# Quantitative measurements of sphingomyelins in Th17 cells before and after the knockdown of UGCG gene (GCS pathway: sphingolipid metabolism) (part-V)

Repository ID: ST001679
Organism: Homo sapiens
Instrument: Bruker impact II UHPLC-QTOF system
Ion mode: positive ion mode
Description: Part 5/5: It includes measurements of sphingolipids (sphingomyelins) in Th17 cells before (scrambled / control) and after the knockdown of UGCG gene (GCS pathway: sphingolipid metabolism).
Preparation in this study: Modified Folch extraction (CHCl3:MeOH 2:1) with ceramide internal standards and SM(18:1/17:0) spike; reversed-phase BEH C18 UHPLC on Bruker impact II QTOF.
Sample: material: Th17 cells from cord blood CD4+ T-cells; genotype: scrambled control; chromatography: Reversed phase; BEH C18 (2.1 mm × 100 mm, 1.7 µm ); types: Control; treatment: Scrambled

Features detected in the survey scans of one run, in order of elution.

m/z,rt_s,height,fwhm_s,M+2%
217.103,43,3.1e3,12,-
239.148,43,2.9e3,11,-
226.023,43,2.2e3,5,-
289.211,43,1.7e3,7,-
227.079,43,1.6e3,8,-
330.065,43,1.3e3,5,-
399.142,44,3.3e3,8,-
320.077,44,1.9e3,7,-
241.997,44,1.6e3,5,-
233.077,44,1.6e3,7,-
242.100,44,1.4e3,7,-
277.104,44,1.3e3,7,-
330.003,44,1.1e3,10,-
590.082,44,1.1e3,6,-
261.129,44,1.1e3,9,-
260.195,44,9.8e2,7,-
298.095,44,2.7e3,7,-
309.060,44,1.2e3,6,-
308.089,45,3.9e3,10,-
216.158,45,1.7e3,8,-
606.113,45,1.3e3,6,-
380.018,45,1.2e3,7,-
601.332,45,1.1e3,10,-
220.116,45,9.6e2,9,-
287.080,45,4.5e3,6,-
346.034,46,1.8e3,7,-
274.037,46,1.6e3,6,-
489.113,46,1.1e3,6,-
361.008,46,1.0e3,5,-
396.050,46,1.0e3,8,-
419.035,46,1.0e3,6,-
380.076,46,1.0e3,7,-
344.226,46,1.2e3,13,-
269.087,46,1.1e3,4,-
432.278,46,1.0e3,15,-
388.253,47,1.0e3,14,-
215.123,47,2.4e3,7,-
247.106,47,1.6e3,5,-
520.330,47,1.1e3,12,-
198.125,48,3.0e3,6,-
267.120,48,1.0e3,8,-
241.067,48,1.7e3,6,-
257.041,48,1.0e3,5,-
311.146,48,1.0e3,7,-
227.199,49,2.2e3,9,-
293.135,49,1.1e3,7,-
285.130,49,9.6e2,6,-
251.184,49,5.3e3,5,-
273.166,49,4.5e3,5,-
333.144,49,1.8e3,8,-
357.087,49,1.2e3,4,-
225.146,49,1.0e3,10,-
295.151,49,1.0e3,7,-
248.111,49,1.0e3,6,-
251.125,49,9.6e2,8,-
316.186,50,3.3e3,8,27
328.265,50,3.2e3,9,-
368.258,50,3.1e3,7,13
335.104,50,3.0e3,4,33
346.275,50,2.7e3,8,-
236.112,50,2.5e3,6,-
309.127,50,1.8e3,4,-
317.171,50,1.4e3,13,-
535.334,50,1.4e3,6,-
269.135,50,1.2e3,8,-
557.346,50,1.1e3,6,-
289.140,50,1.1e3,5,-
283.150,50,1.0e3,9,-
276.195,50,5.6e3,23,-
365.136,50,1.6e3,8,-
239.162,50,1.3e3,7,-
267.155,50,1.2e3,11,-
237.146,50,1.2e3,10,-
269.172,50,1.1e3,7,-
253.141,50,1.1e3,8,-
241.142,50,1.1e3,9,-
228.120,50,1.0e3,81,-
265.178,50,9.7e2,9,-
349.139,50,9.6e2,6,-
384.230,51,3.4e3,6,20
331.207,51,2.5e3,5,-
327.006,51,2.3e3,8,-
329.004,51,2.1e3,9,-
337.974,51,2.1e3,6,-
255.157,51,1.9e3,9,-
381.115,51,1.4e3,7,-
513.320,51,1.2e3,6,-
281.172,51,1.2e3,8,-
257.135,51,1.2e3,4,-
310.200,51,1.1e3,8,-
744.449,51,9.8e2,7,-
332.160,51,5.9e3,7,10
309.225,51,5.9e3,5,-
384.214,51,3.2e3,4,-
279.092,51,2.7e3,11,-
561.957,51,1.5e3,5,-
326.195,51,1.3e3,8,-
215.022,51,1.2e3,15,-
339.972,51,1.2e3,6,-
469.294,51,1.0e3,6,-
251.161,51,1.0e3,8,-
309.167,51,9.6e2,10,-
309.142,51,9.6e2,3,-
234.205,52,2.3e3,5,-
575.988,52,1.5e3,4,104
277.178,52,1.5e3,7,-
559.956,52,1.4e3,5,-
491.307,52,1.2e3,6,-
283.188,52,1.2e3,9,-
516.206,52,1.1e3,4,-
221.115,52,1.1e3,10,-
315.179,52,1.0e3,4,-
293.113,52,1.0e3,13,-
364.127,52,1.6e3,7,-
279.156,52,1.0e3,16,-
487.069,53,1.5e3,3,-
311.182,53,1.3e3,7,-
461.020,53,3.4e3,4,20
293.194,53,1.7e3,5,-
384.294,53,1.5e3,5,-
226.179,54,2.2e3,6,-
375.977,54,2.1e3,6,18
367.268,54,1.5e3,5,-
445.046,54,2.7e3,5,-
499.949,54,1.9e3,3,63
489.112,54,1.1e3,5,-
270.940,55,1.9e3,5,-
528.901,55,1.4e3,5,-
272.938,55,1.2e3,5,-
284.898,55,6.2e3,6,16
352.885,55,1.7e3,7,-
268.922,56,1.5e3,9,-
348.069,56,1.4e3,12,-
252.950,57,1.2e3,7,-
245.232,61,9.8e2,11,-
209.106,71,1.3e3,77,-
254.160,76,2.2e3,84,-
213.101,90,1.1e3,8,-
226.121,98,1.7e3,8,-
250.999,102,2.3e3,11,-
327.007,103,3.9e3,11,99
252.996,103,1.6e3,8,-
331.001,104,1.3e3,11,-
258.205,105,1.4e3,9,-
226.179,105,1.1e3,12,-
296.160,106,1.2e3,10,-
309.047,107,2.8e3,280,-
280.187,107,1.1e3,12,-
249.205,108,1.2e3,7,-
255.160,109,1.1e3,4,-
227.199,111,1.1e3,18,-
211.167,118,1.3e3,18,-
242.210,118,1.3e3,8,-
312.192,119,2.0e3,8,15
296.218,120,1.7e3,9,-
316.186,126,1.6e3,10,-
307.246,127,2.7e3,10,-
276.194,127,1.7e3,17,-
332.160,127,2.6e3,10,-
307.048,129,5.2e3,277,-
400.008,129,4.6e3,6,-
399.024,129,4.5e3,5,-
402.006,130,2.8e3,5,-
401.020,130,2.4e3,5,-
327.006,130,1.2e3,11,-
381.998,130,1.2e3,6,-
344.039,130,1.1e3,5,-
342.057,130,9.5e2,6,-
427.019,131,1.6e3,5,-
303.012,131,1.0e3,5,-
365.276,132,1.9e3,29,-
381.249,133,3.7e3,20,15
249.182,133,1.3e3,13,-
272.257,134,1.5e3,10,-
265.155,134,1.0e3,9,-
531.254,135,2.6e3,4,106
306.195,135,2.5e3,6,52
341.231,135,2.2e3,6,-
331.179,135,1.4e3,5,-
249.182,135,1.3e3,13,-
535.250,135,1.2e3,4,-
462.393,135,1.1e3,4,-
248.142,136,6.5e3,5,55
289.168,136,5.1e3,5,55
541.283,136,1.5e3,4,90
290.265,136,1.0e3,6,-
535.386,137,1.5e3,6,-
330.150,137,1.1e3,10,-
314.323,138,2.9e3,18,-
279.096,140,2.2e3,6,-
251.068,140,1.3e3,5,-
291.054,142,9.8e2,84,-
325.141,142,1.5e3,5,-
298.200,142,1.1e3,13,-
309.204,144,2.1e3,12,-
370.214,144,1.7e3,17,-
352.204,144,1.5e3,16,-
343.293,145,2.4e3,27,-
341.314,145,1.3e3,6,-
393.198,147,1.2e3,15,-
327.211,148,5.2e3,17,-
221.115,148,4.3e3,8,-
380.126,148,1.0e3,8,-
277.178,148,4.9e3,20,-
391.200,148,2.2e3,17,-
294.204,149,5.1e3,11,-
315.133,149,1.3e3,19,-
203.104,149,1.2e3,16,-
295.189,149,1.1e3,22,-
289.255,150,6.0e3,20,-
304.297,150,1.9e3,8,-
409.077,150,5.0e3,5,47
347.158,150,1.5e3,12,19
597.478,151,7.7e3,13,9
302.285,152,2.8e3,12,-
350.173,152,1.3e3,6,-
655.502,152,1.1e3,13,-
313.319,152,6.4e3,9,-
328.207,152,2.3e3,18,-
354.240,152,2.0e3,17,-
697.431,152,1.7e3,5,-
588.383,153,3.6e3,6,-
653.404,153,3.0e3,6,-
675.417,153,2.1e3,5,-
609.378,154,4.6e3,6,-
631.391,154,3.7e3,5,-
587.364,155,5.6e3,6,-
244.226,155,1.4e3,17,-
269.246,155,1.9e3,20,-
565.351,156,6.2e3,5,-
543.338,156,6.2e3,6,-
521.325,156,5.4e3,6,-
499.312,156,4.6e3,6,-
350.252,156,1.4e3,22,-
281.168,156,1.1e3,16,-
1068.635,156,9.5e2,7,38
980.586,157,2.2e3,6,27
366.002,157,2.5e3,5,63
1024.611,157,1.4e3,5,27
493.351,157,1.2e3,4,-
340.355,157,1.1e3,6,-
351.097,158,3.8e3,5,15
936.561,158,3.4e3,6,20
335.124,158,1.9e3,5,-
313.142,158,1.9e3,5,-
892.537,158,4.7e3,5,20
477.299,158,3.5e3,5,-
407.028,158,2.2e3,4,50
848.511,159,4.9e3,6,20
455.287,159,1.6e3,7,-
375.060,159,2.5e3,7,47
242.879,159,1.0e3,22,-
267.170,159,9.9e2,8,-
804.485,160,6.0e3,5,12
318.116,160,4.1e3,15,-
272.109,160,2.2e3,4,-
352.041,160,2.1e3,4,63
200.198,160,1.3e3,15,-
796.539,160,1.2e3,6,-
792.563,160,1.0e3,5,-
760.460,160,5.3e3,6,12
752.511,160,2.1e3,8,-
387.212,161,9.3e3,10,-
205.084,161,5.4e3,14,-
708.486,161,3.1e3,8,-
748.537,161,1.4e3,5,-
646.407,161,1.1e3,9,-
371.238,161,1.0e4,10,-
664.460,161,4.5e3,9,11
716.433,161,4.2e3,6,12
672.408,161,3.3e3,5,-
319.112,161,1.9e3,13,-
704.512,161,1.6e3,5,-
660.486,162,2.3e3,5,-
360.102,162,1.5e3,15,-
609.395,162,1.0e3,5,-
359.089,162,3.9e3,14,-
358.106,162,2.9e3,14,-
579.290,162,2.8e3,10,-
628.381,162,2.3e3,5,-
616.460,162,2.2e3,6,-
576.408,163,5.9e3,8,-
620.434,163,5.2e3,7,12
331.246,163,3.2e3,10,-
588.384,163,3.2e3,4,-
372.242,163,2.4e3,10,-
342.370,163,1.9e3,6,-
298.345,163,1.7e3,6,-
361.088,163,1.5e3,15,-
389.213,163,1.1e3,9,-
572.434,163,2.3e3,6,-
358.126,163,1.3e3,5,-
206.087,163,1.1e3,12,-
268.081,163,9.9e2,5,-
330.262,164,4.3e3,16,-
403.938,164,3.0e3,5,67
597.478,164,2.4e3,4,-
584.355,164,1.4e3,5,-
629.384,164,1.1e3,6,-
362.912,164,5.1e3,4,60
528.408,164,2.7e3,5,-
300.990,164,2.1e3,4,-
228.267,164,1.8e3,13,-
380.922,164,1.5e3,5,-
270.242,164,1.0e3,11,-
353.247,164,9.6e2,15,-
484.382,165,2.1e3,6,-
391.200,165,1.2e3,5,-
782.414,165,1.0e3,8,-
532.381,165,6.2e3,11,7
371.324,165,2.8e3,12,-
393.307,165,2.0e3,14,-
269.208,165,1.7e3,12,-
445.333,165,1.3e3,8,-
360.749,165,1.2e3,8,-
399.249,166,5.4e3,7,-
488.356,166,5.3e3,11,10
409.280,166,4.3e3,13,16
437.204,166,1.0e3,6,-
228.984,166,1.0e3,47,-
491.372,166,1.0e3,6,-
444.330,167,4.0e3,8,-
440.356,167,2.3e3,5,-
300.287,167,1.1e3,8,-
383.277,167,1.2e3,8,-
400.304,168,2.5e3,9,-
396.329,168,1.5e3,5,-
584.398,168,9.8e2,8,-
214.251,168,9.6e2,14,-
361.974,168,1.7e3,5,-
335.277,168,1.4e3,7,-
590.397,168,1.3e3,4,-
363.972,168,1.1e3,4,-
356.277,169,2.1e3,9,-
568.385,169,1.6e3,6,-
369.123,169,1.2e3,7,-
258.277,169,6.9e3,6,-
468.306,169,6.1e3,5,-
546.372,169,2.5e3,5,-
427.264,169,1.5e3,11,-
297.080,169,1.4e3,10,-
275.256,169,9.8e2,13,-
524.359,170,3.5e3,6,-
247.225,170,3.2e3,12,-
459.177,170,1.7e3,9,-
319.282,170,1.4e3,7,-
297.202,170,1.3e3,8,-
368.218,170,5.0e3,15,-
480.333,170,4.5e3,5,-
502.346,170,3.8e3,7,-
352.244,170,3.5e3,16,-
291.251,170,2.4e3,12,-
427.065,170,1.7e3,10,-
452.318,170,1.0e3,13,-
270.314,171,3.9e3,12,-
898.605,171,3.8e3,6,19
424.361,171,2.9e3,10,-
942.629,171,2.0e3,7,21
413.249,171,1.4e3,7,-
496.344,171,1.1e3,9,-
854.578,171,7.2e3,6,18
371.238,171,4.3e3,8,-
387.212,171,4.2e3,7,-
503.203,171,1.9e3,9,-
705.434,171,1.4e3,5,-
363.307,171,1.4e3,6,-
727.447,171,1.3e3,4,-
830.543,171,1.3e3,5,-
786.517,171,1.2e3,8,-
472.324,171,1.0e3,6,-
540.372,171,9.9e2,8,-
458.320,172,4.1e3,7,-
436.307,172,3.2e3,6,-
380.334,172,2.0e3,5,-
429.224,172,1.7e3,6,-
519.176,172,1.2e3,7,-
244.877,172,1.1e3,45,-
556.403,172,1.0e3,9,-
468.387,172,5.1e3,9,7
556.439,172,3.0e3,9,-
683.421,172,2.3e3,4,-
468.990,172,1.6e3,4,57
520.392,172,1.3e3,7,-
460.292,172,1.0e3,7,-
810.553,173,1.1e4,6,16
512.413,173,4.9e3,9,-
661.409,173,2.9e3,4,-
600.465,173,2.4e3,9,-
329.157,173,1.9e3,6,-
742.491,173,1.5e3,7,-
299.060,173,9.9e2,9,-
494.321,173,5.9e3,10,-
639.396,173,3.1e3,5,-
698.465,173,2.2e3,6,-
414.293,173,1.7e3,6,-
411.091,173,1.4e3,9,-
441.186,174,5.0e3,6,11
617.382,174,4.0e3,5,-
425.212,174,3.5e3,5,-
403.231,174,2.3e3,7,-
